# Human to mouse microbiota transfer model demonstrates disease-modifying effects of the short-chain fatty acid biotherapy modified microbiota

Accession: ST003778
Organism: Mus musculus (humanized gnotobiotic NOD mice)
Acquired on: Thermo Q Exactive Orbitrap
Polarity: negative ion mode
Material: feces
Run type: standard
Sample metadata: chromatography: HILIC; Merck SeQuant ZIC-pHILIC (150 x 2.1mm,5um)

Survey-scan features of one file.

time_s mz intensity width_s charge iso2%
188 441.2030 6.8e4 18 - -
191 421.2261 7.0e4 27 - -
192 500.2332 1.1e5 18 - -
192 381.2306 6.7e4 22 - -
192 298.1901 4.8e4 16 - -
193 441.2519 7.4e4 20 - -
194 107.0362 1.6e5 4 - -
194 326.1878 9.2e4 18 - -
194 107.0442 4.6e4 5 - -
194 134.0360 4.6e4 10 - -
194 177.0783 4.6e4 6 - -
194 425.2572 3.9e4 15 - -
194 388.1162 3.8e4 12 - -
195 311.2956 1.3e5 25 1 -
195 718.4846 4.8e4 11 - -
195 118.0410 3.8e4 6 - -
195 536.2943 3.7e4 8 - -
195 87.0086 3.3e4 18 - -
196 397.2259 1.8e5 23 - -
196 198.9543 4.6e4 49 - -
197 136.8627 3.2e4 17 - -
198 459.3264 1.2e5 14 1 -
198 267.1431 1.1e5 19 - -
198 309.2801 5.9e4 19 - -
199 297.2798 7.1e4 27 - -
199 225.0254 5.1e4 10 - -
199 501.2361 3.9e4 14 - -
200 383.0728 2.0e5 20 1 -
200 311.0617 8.0e4 18 - -
200 372.0662 7.1e4 22 - -
200 89.0427 5.8e4 29 - -
200 396.2172 4.8e4 19 - -
200 130.9312 4.1e4 19 - -
200 89.0402 3.2e4 18 - -
201 371.0655 1.7e5 23 - -
201 297.1528 1.7e5 20 - -
201 389.0760 8.0e4 16 - -
201 98.0246 4.1e4 16 - -
201 237.1126 3.7e4 12 - -
201 119.0349 3.5e4 100 - -
